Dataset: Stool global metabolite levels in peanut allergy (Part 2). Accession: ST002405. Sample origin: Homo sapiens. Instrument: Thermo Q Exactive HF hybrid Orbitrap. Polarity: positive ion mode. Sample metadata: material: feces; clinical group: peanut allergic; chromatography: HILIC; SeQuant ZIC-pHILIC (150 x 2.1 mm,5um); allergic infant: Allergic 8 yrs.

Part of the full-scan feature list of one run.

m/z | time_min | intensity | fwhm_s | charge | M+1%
231.1339 | 5.79 | 1.6e5 | 41 | - | -
128.0823 | 5.79 | 1.6e5 | 9 | - | -
163.0968 | 5.79 | 1.5e5 | 24 | - | -
541.2437 | 5.79 | 1.4e5 | 27 | - | -
113.0713 | 5.79 | 1.3e5 | 14 | - | -
87.0447 | 5.79 | 1.3e5 | 11 | - | -
118.0866 | 5.79 | 1.1e5 | 22 | - | -
227.1396 | 5.81 | 1.6e5 | 7 | - | -
238.0700 | 5.81 | 1.4e5 | 30 | - | -
387.1908 | 5.81 | 1.4e5 | 18 | - | -
269.1594 | 5.81 | 1.1e5 | 42 | - | -
128.0709 | 5.84 | 4.7e5 | 33 | - | -
216.0869 | 5.84 | 3.5e5 | 22 | - | -
363.1930 | 5.84 | 2.0e5 | 54 | - | -
214.1020 | 5.84 | 1.5e5 | 14 | - | -
255.1097 | 5.84 | 1.4e5 | 28 | - | -
150.0916 | 5.86 | 5.2e5 | 41 | - | -
261.0948 | 5.86 | 3.9e5 | 28 | - | -
351.1927 | 5.86 | 2.4e5 | 63 | - | -
237.0878 | 5.86 | 2.3e5 | 7 | - | -
234.0779 | 5.86 | 2.1e5 | 9 | - | -
263.1381 | 5.86 | 1.4e5 | 34 | - | -
230.1388 | 5.86 | 1.3e5 | 17 | - | -
221.0955 | 5.86 | 1.2e5 | 10 | - | -
143.0819 | 5.88 | 3.1e5 | 26 | - | -
190.1267 | 5.88 | 2.7e5 | 23 | - | -
124.0760 | 5.88 | 2.0e5 | 25 | - | -
300.1425 | 5.88 | 1.7e5 | 51 | - | -
387.1871 | 5.88 | 1.4e5 | 26 | - | -
192.0656 | 5.91 | 6.3e5 | 17 | - | -
351.1893 | 5.91 | 3.1e5 | 26 | - | -
204.0870 | 5.91 | 2.9e5 | 25 | - | -
182.1179 | 5.91 | 2.8e5 | 22 | - | -
298.1408 | 5.91 | 2.3e5 | 49 | - | -
207.0769 | 5.91 | 2.1e5 | 22 | - | -
255.1074 | 5.91 | 2.1e5 | 19 | - | -
270.1344 | 5.91 | 1.9e5 | 33 | - | -
187.0605 | 5.91 | 1.8e5 | 13 | - | -
260.1136 | 5.91 | 1.2e5 | 76 | - | -
166.1077 | 5.91 | 1.2e5 | 28 | - | -
225.0871 | 5.93 | 1.7e5 | 28 | - | -
214.1193 | 5.93 | 1.3e5 | 10 | - | -
230.1021 | 5.96 | 4.8e5 | 32 | - | -
301.1404 | 5.96 | 2.7e5 | 39 | - | -
217.1184 | 5.96 | 2.0e5 | 32 | - | -
140.0710 | 5.96 | 1.7e5 | 19 | - | -
150.0777 | 5.96 | 1.2e5 | 22 | - | -
256.1394 | 5.98 | 7.4e5 | 20 | 1 | 10
128.0709 | 5.98 | 6.0e5 | 19 | - | -
230.1027 | 5.98 | 4.9e5 | 17 | - | -
221.1024 | 5.98 | 3.5e5 | 24 | - | -
256.1167 | 5.98 | 2.6e5 | 34 | - | -
159.0850 | 5.98 | 1.4e5 | 22 | - | -
271.1663 | 5.98 | 1.2e5 | 27 | - | -
184.0720 | 5.98 | 1.2e5 | 12 | - | -
209.1287 | 6.00 | 4.1e5 | 25 | - | -
162.0762 | 6.00 | 3.4e5 | 24 | - | -
174.1491 | 6.00 | 3.1e5 | 19 | - | -
319.1299 | 6.00 | 2.5e5 | 21 | - | -
170.0925 | 6.00 | 1.8e5 | 23 | - | -
135.0654 | 6.00 | 1.5e5 | 11 | - | -
196.0097 | 6.00 | 1.4e5 | 22 | - | -
149.1178 | 6.00 | 1.4e5 | 14 | - | -
256.1383 | 6.02 | 7.3e5 | 25 | 1 | 10
134.0815 | 6.02 | 6.2e5 | 20 | - | -
268.1026 | 6.02 | 4.4e5 | 19 | - | -
289.1194 | 6.02 | 3.2e5 | 26 | - | -
305.1869 | 6.02 | 3.2e5 | 71 | 1 | 25
201.1233 | 6.02 | 3.0e5 | 32 | - | -
204.0871 | 6.02 | 2.8e5 | 22 | - | -
169.0974 | 6.02 | 2.7e5 | 73 | - | -
298.1380 | 6.02 | 2.4e5 | 41 | - | -
218.1023 | 6.02 | 2.3e5 | 32 | - | -
363.1891 | 6.02 | 2.1e5 | 45 | - | -
214.1182 | 6.02 | 1.9e5 | 30 | - | -
141.1026 | 6.02 | 1.7e5 | 35 | - | -
295.1663 | 6.02 | 1.5e5 | 39 | - | -
271.1640 | 6.02 | 1.4e5 | 33 | - | -
262.1096 | 6.02 | 1.2e5 | 39 | - | -
98.0605 | 6.02 | 1.1e5 | 27 | - | -
146.0814 | 6.05 | 6.3e5 | 20 | - | -
190.0499 | 6.05 | 3.9e5 | 20 | - | -
126.0553 | 6.05 | 3.2e5 | 20 | - | -
221.1016 | 6.05 | 2.9e5 | 20 | - | -
301.1376 | 6.05 | 2.7e5 | 32 | - | -
224.1120 | 6.05 | 1.6e5 | 9 | - | -
269.1140 | 6.05 | 1.6e5 | 49 | - | -
153.0662 | 6.05 | 1.5e5 | 39 | - | -
215.1761 | 6.05 | 1.4e5 | 27 | - | -
179.0569 | 6.05 | 1.2e5 | 22 | - | -
262.1114 | 6.05 | 1.2e5 | 12 | - | -
162.1012 | 6.05 | 1.1e5 | 24 | - | -
273.1067 | 6.05 | 1.1e5 | 39 | - | -
152.0709 | 6.07 | 1.9e5 | 50 | - | -
160.1341 | 6.07 | 1.4e5 | 11 | - | -
264.1438 | 6.07 | 1.3e5 | 41 | - | -
276.1428 | 6.07 | 1.2e5 | 81 | - | -
273.1090 | 6.07 | 1.2e5 | 27 | - | -
224.0921 | 6.09 | 4.2e5 | 17 | - | -
256.1187 | 6.09 | 2.3e5 | 71 | - | -
173.1289 | 6.09 | 1.2e5 | 28 | - | -
142.0865 | 6.11 | 5.9e5 | 28 | - | -
115.0757 | 6.11 | 5.2e5 | 18 | - | -
305.1226 | 6.11 | 4.4e5 | 28 | - | -
190.0898 | 6.11 | 3.0e5 | 22 | - | -
289.1165 | 6.11 | 2.9e5 | 21 | - | -
135.1019 | 6.11 | 2.7e5 | 15 | - | -
225.0875 | 6.11 | 2.2e5 | 10 | - | -
319.1270 | 6.11 | 2.0e5 | 29 | - | -
232.1898 | 6.11 | 1.8e5 | 23 | - | -
211.1441 | 6.11 | 1.6e5 | 25 | - | -
179.0815 | 6.11 | 1.5e5 | 24 | - | -
280.1276 | 6.11 | 1.5e5 | 26 | - | -
148.0719 | 6.11 | 1.3e5 | 12 | - | -
256.0806 | 6.11 | 1.2e5 | 29 | - | -
212.1113 | 6.11 | 1.2e5 | 25 | - | -
236.1640 | 6.11 | 1.1e5 | 22 | - | -
257.1127 | 6.13 | 3.8e5 | 29 | - | -
127.0871 | 6.13 | 3.2e5 | 15 | - | -
240.1237 | 6.13 | 2.3e5 | 20 | - | -
132.1022 | 6.13 | 1.5e5 | 22 | - | -
225.1328 | 6.13 | 1.5e5 | 20 | - | -
255.1577 | 6.13 | 1.3e5 | 40 | - | -
373.1557 | 6.13 | 1.1e5 | 13 | - | -
134.0275 | 6.13 | 1.1e5 | 7 | - | -
224.1030 | 6.15 | 6.4e5 | 28 | - | -
127.0864 | 6.15 | 3.4e5 | 6 | - | -
261.0958 | 6.15 | 2.8e5 | 37 | - | -
238.1273 | 6.15 | 2.4e5 | 22 | - | -
194.1177 | 6.15 | 1.6e5 | 25 | - | -
180.1020 | 6.17 | 5.0e5 | 20 | - | -
222.0874 | 6.17 | 4.9e5 | 23 | - | -
248.1489 | 6.17 | 4.8e5 | 22 | - | -
268.1049 | 6.17 | 4.2e5 | 19 | - | -
305.1254 | 6.17 | 3.9e5 | 28 | - | -
224.1281 | 6.17 | 3.2e5 | 23 | - | -
305.1478 | 6.17 | 2.5e5 | 38 | - | -
135.0655 | 6.17 | 2.0e5 | 10 | - | -
118.0866 | 6.17 | 1.7e5 | 37 | - | -
160.0601 | 6.17 | 1.6e5 | 20 | - | -
286.1268 | 6.17 | 1.5e5 | 39 | - | -
198.0955 | 6.17 | 1.3e5 | 53 | - | -
500.3204 | 6.17 | 1.2e5 | 40 | - | -
170.0562 | 6.19 | 6.9e5 | 15 | - | -
152.0920 | 6.19 | 4.6e5 | 22 | - | -
99.0558 | 6.19 | 4.1e5 | 14 | - | -
204.1092 | 6.19 | 3.3e5 | 14 | - | -
256.1279 | 6.19 | 3.2e5 | 33 | - | -
188.0800 | 6.19 | 2.8e5 | 18 | - | -
194.0847 | 6.19 | 2.6e5 | 30 | - | -
298.1745 | 6.19 | 2.1e5 | 25 | - | -
273.1453 | 6.19 | 2.0e5 | 77 | - | -
231.1337 | 6.19 | 1.9e5 | 18 | - | -
202.0709 | 6.19 | 1.8e5 | 22 | - | -
214.1551 | 6.19 | 1.7e5 | 20 | - | -
203.0917 | 6.19 | 1.6e5 | 26 | - | -
373.1593 | 6.19 | 1.4e5 | 8 | - | -
172.1082 | 6.19 | 1.4e5 | 49 | - | -
145.0691 | 6.19 | 1.4e5 | 11 | - | -
211.1184 | 6.19 | 1.4e5 | 5 | - | -
256.0826 | 6.19 | 1.4e5 | 20 | - | -
251.1015 | 6.19 | 1.3e5 | 117 | - | -
233.0598 | 6.19 | 1.2e5 | 14 | - | -
251.1745 | 6.19 | 1.2e5 | 41 | - | -
155.0706 | 6.19 | 1.2e5 | 63 | - | -
473.2134 | 6.19 | 1.2e5 | 29 | - | -
279.1324 | 6.19 | 1.2e5 | 29 | - | -
288.1274 | 6.19 | 1.1e5 | 26 | - | -
243.1343 | 6.21 | 5.6e5 | 27 | - | -
146.1178 | 6.21 | 3.9e5 | 25 | - | -
305.1506 | 6.21 | 3.5e5 | 20 | 1 | 34
165.0760 | 6.21 | 2.9e5 | 15 | - | -
213.0989 | 6.21 | 2.3e5 | 39 | - | -
325.0831 | 6.21 | 2.0e5 | 20 | - | -
136.0760 | 6.21 | 1.7e5 | 23 | - | -
288.1244 | 6.21 | 1.5e5 | 30 | - | -
211.0828 | 6.21 | 1.5e5 | 19 | - | -
274.1291 | 6.21 | 1.3e5 | 25 | - | -
290.1217 | 6.21 | 1.2e5 | 57 | - | -
288.1789 | 6.23 | 1.3e5 | 70 | - | -
210.1127 | 6.26 | 3.6e5 | 38 | - | -
142.0616 | 6.26 | 1.8e5 | 17 | - | -
325.0797 | 6.26 | 1.8e5 | 20 | - | -
263.1010 | 6.26 | 1.7e5 | 19 | - | -
228.0972 | 6.26 | 1.5e5 | 21 | - | -
167.0917 | 6.26 | 1.5e5 | 16 | - | -
209.1288 | 6.26 | 1.2e5 | 18 | - | -
288.1439 | 6.26 | 1.2e5 | 65 | - | -
207.1127 | 6.26 | 1.1e5 | 31 | - | -
187.1278 | 6.26 | 1.1e5 | 15 | - | -
260.1605 | 6.28 | 7.1e5 | 21 | 1 | 12
248.1493 | 6.28 | 5.1e5 | 25 | - | -
144.9826 | 6.28 | 3.2e5 | 17 | - | -
221.1226 | 6.28 | 3.1e5 | 11 | - | -
227.1383 | 6.28 | 2.4e5 | 19 | - | -
211.1191 | 6.28 | 2.4e5 | 12 | - | -
248.1650 | 6.28 | 2.3e5 | 24 | - | -
298.1770 | 6.28 | 2.1e5 | 18 | - | -
98.0606 | 6.28 | 1.6e5 | 17 | - | -
288.1815 | 6.28 | 1.4e5 | 40 | - | -
88.0763 | 6.28 | 1.3e5 | 64 | - | -
476.2349 | 6.28 | 1.2e5 | 13 | - | -
257.1138 | 6.30 | 4.0e5 | 15 | - | -
256.1299 | 6.30 | 3.4e5 | 36 | - | -
224.1113 | 6.30 | 3.1e5 | 18 | - | -
97.0289 | 6.30 | 1.4e5 | 39 | - | -
299.1584 | 6.30 | 1.3e5 | 46 | - | -
285.1322 | 6.30 | 1.2e5 | 26 | - | -
242.1205 | 6.30 | 1.2e5 | 33 | - | -
203.1027 | 6.32 | 3.2e5 | 41 | - | -
173.0924 | 6.32 | 3.1e5 | 43 | - | -
178.0864 | 6.32 | 2.7e5 | 33 | - | -
253.1189 | 6.32 | 2.5e5 | 20 | - | -
197.1286 | 6.32 | 2.1e5 | 20 | - | -
150.1128 | 6.32 | 2.1e5 | 17 | - | -
248.1632 | 6.32 | 2.0e5 | 20 | - | -
228.0986 | 6.32 | 1.8e5 | 11 | - | -
222.1123 | 6.32 | 1.6e5 | 28 | - | -
124.0761 | 6.32 | 1.5e5 | 31 | - | -
229.0980 | 6.32 | 1.3e5 | 21 | - | -
268.1273 | 6.32 | 1.2e5 | 52 | - | -
227.1028 | 6.34 | 4.7e5 | 33 | - | -
243.1337 | 6.34 | 4.2e5 | 33 | - | -
192.0867 | 6.34 | 3.2e5 | 14 | - | -
214.0687 | 6.34 | 2.9e5 | 22 | - | -
238.1285 | 6.34 | 2.4e5 | 43 | - | -
126.0553 | 6.34 | 2.3e5 | 17 | - | -
258.1441 | 6.34 | 1.3e5 | 28 | - | -
282.1345 | 6.34 | 1.2e5 | 48 | - | -
184.0607 | 6.36 | 2.1e5 | 67 | - | -
254.1243 | 6.39 | 1.5e5 | 8 | - | -
250.1291 | 6.39 | 1.2e5 | 37 | - | -
227.1109 | 6.41 | 1.6e5 | 19 | - | -
201.0956 | 6.44 | 1.6e5 | 16 | - | -
132.1023 | 6.44 | 1.4e5 | 18 | - | -
348.1419 | 6.44 | 1.3e5 | 30 | - | -
244.1181 | 6.46 | 7.4e5 | 32 | 1 | 10
208.1180 | 6.46 | 5.2e5 | 30 | - | -
226.1286 | 6.46 | 4.3e5 | 18 | - | -
104.0711 | 6.46 | 4.2e5 | 75 | - | -
191.0915 | 6.46 | 4.1e5 | 21 | - | -
195.1131 | 6.46 | 3.2e5 | 32 | - | -
248.1499 | 6.46 | 3.0e5 | 17 | - | -
253.1172 | 6.46 | 2.4e5 | 49 | - | -
302.1579 | 6.46 | 2.4e5 | 24 | - | -
192.1231 | 6.46 | 2.2e5 | 27 | - | -
231.0842 | 6.46 | 2.1e5 | 25 | - | -
238.1289 | 6.46 | 2.0e5 | 21 | - | -
267.1230 | 6.46 | 1.7e5 | 17 | - | -
222.0982 | 6.46 | 1.5e5 | 21 | - | -
198.0875 | 6.46 | 1.2e5 | 31 | - | -
226.1275 | 6.48 | 3.8e5 | 28 | - | -
230.1500 | 6.48 | 2.5e5 | 18 | - | -
232.1541 | 6.48 | 1.8e5 | 11 | - | -
348.1456 | 6.48 | 1.8e5 | 32 | - | -
635.3073 | 6.48 | 1.5e5 | 21 | - | -
285.1342 | 6.48 | 1.3e5 | 16 | - | -
195.0768 | 6.48 | 1.3e5 | 56 | - | -
211.1193 | 6.53 | 3.1e5 | 14 | - | -
228.0866 | 6.53 | 2.7e5 | 18 | - | -
214.0905 | 6.53 | 2.0e5 | 30 | - | -
159.0767 | 6.53 | 1.4e5 | 24 | - | -
237.0869 | 6.55 | 7.3e5 | 14 | - | -
260.0923 | 6.55 | 6.5e5 | 24 | - | -
147.0847 | 6.55 | 2.9e5 | 22 | - | -
90.0555 | 6.55 | 2.8e5 | 16 | - | -
262.1293 | 6.55 | 2.4e5 | 36 | - | -
264.0988 | 6.55 | 2.2e5 | 18 | - | -
255.1459 | 6.55 | 1.9e5 | 15 | - | -
264.0966 | 6.55 | 1.8e5 | 25 | - | -
302.1609 | 6.55 | 1.8e5 | 25 | - | -
196.0609 | 6.55 | 1.7e5 | 20 | - | -
267.1233 | 6.55 | 1.6e5 | 13 | - | -
396.2109 | 6.55 | 1.5e5 | 24 | - | -
239.1030 | 6.55 | 1.4e5 | 33 | - | -
125.0598 | 6.55 | 1.1e5 | 19 | - | -
238.1072 | 6.58 | 3.1e5 | 21 | - | -
230.1503 | 6.58 | 1.9e5 | 10 | - | -
255.1437 | 6.58 | 1.8e5 | 28 | - | -
635.3121 | 6.58 | 1.6e5 | 10 | - | -
254.1220 | 6.58 | 1.4e5 | 36 | - | -
217.1265 | 6.58 | 1.1e5 | 22 | - | -
181.1077 | 6.58 | 1.1e5 | 25 | - | -
225.1236 | 6.60 | 5.4e5 | 16 | - | -
199.0715 | 6.60 | 3.0e5 | 14 | - | -
200.1029 | 6.60 | 2.7e5 | 23 | - | -
198.1129 | 6.60 | 1.9e5 | 9 | - | -
248.1137 | 6.60 | 1.7e5 | 52 | - | -
74.0607 | 6.60 | 1.5e5 | 28 | - | -
142.0867 | 6.60 | 1.3e5 | 7 | - | -
285.1800 | 6.60 | 1.2e5 | 23 | - | -
156.1020 | 6.62 | 6.9e5 | 22 | - | -
242.1126 | 6.62 | 5.9e5 | 22 | 1 | 12
245.1138 | 6.62 | 3.2e5 | 22 | - | -
307.1633 | 6.62 | 2.6e5 | 25 | - | -
201.0875 | 6.62 | 2.5e5 | 25 | - | -
231.1710 | 6.62 | 2.2e5 | 18 | - | -
232.1546 | 6.62 | 1.6e5 | 11 | - | -
140.0708 | 6.62 | 1.5e5 | 31 | - | -
118.0866 | 6.62 | 1.4e5 | 36 | - | -
234.2339 | 6.62 | 1.3e5 | 14 | - | -
220.1542 | 6.62 | 1.3e5 | 19 | - | -
160.1334 | 6.62 | 1.2e5 | 14 | - | -
196.0834 | 6.62 | 1.2e5 | 13 | - | -
263.1009 | 6.62 | 1.2e5 | 16 | - | -
308.1680 | 6.62 | 1.1e5 | 22 | - | -
161.0810 | 6.65 | 7.5e5 | 18 | - | -
242.1138 | 6.65 | 4.8e5 | 27 | 1 | 15
300.1561 | 6.65 | 3.5e5 | 23 | - | -
227.1393 | 6.65 | 2.5e5 | 36 | - | -
189.0871 | 6.65 | 1.7e5 | 21 | - | -
166.0726 | 6.68 | 6.0e5 | 18 | - | -
251.1762 | 6.68 | 4.5e5 | 12 | - | -
259.1297 | 6.68 | 2.0e5 | 47 | - | -
211.0710 | 6.68 | 1.9e5 | 8 | - | -
308.1321 | 6.68 | 1.1e5 | 50 | - | -
236.1839 | 6.71 | 3.6e5 | 98 | - | -
201.0863 | 6.71 | 2.1e5 | 23 | - | -
210.0985 | 6.71 | 1.9e5 | 9 | - | -
201.0731 | 6.71 | 1.8e5 | 16 | - | -
321.2014 | 6.71 | 1.8e5 | 22 | - | -
146.9805 | 6.71 | 1.8e5 | 38 | - | -
396.2144 | 6.71 | 1.4e5 | 14 | - | -
242.2103 | 6.71 | 1.4e5 | 10 | - | -
247.1285 | 6.71 | 1.2e5 | 26 | - | -
243.0970 | 6.71 | 1.2e5 | 39 | - | -
295.1272 | 6.71 | 1.1e5 | 45 | - | -
218.1022 | 6.73 | 5.4e5 | 22 | - | -
227.1022 | 6.73 | 5.3e5 | 23 | - | -
214.1076 | 6.73 | 5.2e5 | 11 | - | -
257.1494 | 6.73 | 4.8e5 | 17 | 1 | 19
295.1373 | 6.73 | 4.6e5 | 12 | - | -
244.1188 | 6.73 | 4.6e5 | 9 | - | -
251.1746 | 6.73 | 4.2e5 | 25 | - | -
203.1106 | 6.73 | 4.0e5 | 18 | - | -
300.1534 | 6.73 | 3.8e5 | 24 | - | -
259.1275 | 6.73 | 3.6e5 | 21 | - | -
307.1660 | 6.73 | 3.5e5 | 19 | - | -
210.0767 | 6.73 | 2.9e5 | 25 | - | -
179.0817 | 6.73 | 2.6e5 | 18 | - | -
212.0911 | 6.73 | 2.4e5 | 21 | - | -
216.1592 | 6.73 | 2.4e5 | 18 | - | -
154.0974 | 6.73 | 2.3e5 | 9 | - | -
129.0661 | 6.73 | 2.3e5 | 15 | - | -
224.0911 | 6.73 | 2.3e5 | 9 | - | -
231.1698 | 6.73 | 2.2e5 | 25 | - | -
180.0658 | 6.73 | 2.0e5 | 19 | - | -
114.0665 | 6.73 | 1.9e5 | 12 | - | -
195.0768 | 6.73 | 1.8e5 | 26 | - | -
328.1510 | 6.73 | 1.8e5 | 51 | - | -
276.1794 | 6.73 | 1.7e5 | 31 | - | -
247.1082 | 6.73 | 1.7e5 | 26 | - | -
200.1279 | 6.73 | 1.7e5 | 9 | - | -
283.1644 | 6.73 | 1.6e5 | 54 | - | -
209.1281 | 6.73 | 1.6e5 | 17 | - | -
224.1022 | 6.73 | 1.6e5 | 14 | - | -
296.1122 | 6.73 | 1.5e5 | 25 | - | -
83.0497 | 6.73 | 1.4e5 | 12 | - | -
191.0816 | 6.73 | 1.4e5 | 33 | - | -
111.0638 | 6.73 | 1.4e5 | 15 | - | -
188.1111 | 6.73 | 1.4e5 | 18 | - | -
346.2206 | 6.73 | 1.4e5 | 21 | - | -
177.1122 | 6.73 | 1.3e5 | 34 | - | -
287.1611 | 6.73 | 1.3e5 | 12 | - | -
145.0861 | 6.73 | 1.3e5 | 23 | - | -
236.1120 | 6.73 | 1.3e5 | 12 | - | -
278.1490 | 6.73 | 1.2e5 | 17 | - | -
180.0869 | 6.73 | 1.2e5 | 12 | - | -
182.0580 | 6.73 | 1.2e5 | 13 | - | -
323.1607 | 6.73 | 1.1e5 | 26 | - | -
187.0536 | 6.75 | 7.2e5 | 18 | - | -
213.1231 | 6.75 | 6.9e5 | 16 | - | -
146.1177 | 6.75 | 6.3e5 | 17 | - | -
225.1233 | 6.75 | 5.9e5 | 42 | - | -
144.9823 | 6.75 | 5.0e5 | 36 | - | -
337.1765 | 6.75 | 4.7e5 | 26 | 1 | 18
216.1341 | 6.75 | 4.3e5 | 20 | - | -
637.3198 | 6.75 | 4.3e5 | 31 | 1 | 51
328.1482 | 6.75 | 4.1e5 | 18 | - | -
163.1331 | 6.75 | 3.0e5 | 14 | - | -
236.1828 | 6.75 | 2.6e5 | 64 | - | -
228.0871 | 6.75 | 2.6e5 | 14 | - | -
126.0552 | 6.75 | 2.6e5 | 17 | - | -
271.1295 | 6.75 | 2.5e5 | 29 | - | -
263.1031 | 6.75 | 2.5e5 | 14 | - | -
275.1371 | 6.75 | 2.3e5 | 20 | - | -
210.0751 | 6.75 | 2.2e5 | 19 | - | -
145.0689 | 6.75 | 2.2e5 | 16 | - | -
169.0609 | 6.75 | 2.2e5 | 20 | - | -
222.0791 | 6.75 | 2.0e5 | 34 | - | -
297.1452 | 6.75 | 1.9e5 | 30 | - | -
317.1712 | 6.75 | 1.6e5 | 13 | - | -
309.1788 | 6.75 | 1.6e5 | 37 | - | -
162.1124 | 6.75 | 1.6e5 | 22 | - | -
184.1066 | 6.75 | 1.6e5 | 8 | - | -
285.1809 | 6.75 | 1.5e5 | 27 | - | -
254.1372 | 6.75 | 1.5e5 | 15 | - | -
265.1194 | 6.75 | 1.5e5 | 16 | - | -
337.1735 | 6.78 | 3.9e5 | 31 | 1 | 22
410.1784 | 6.78 | 3.1e5 | 9 | - | -
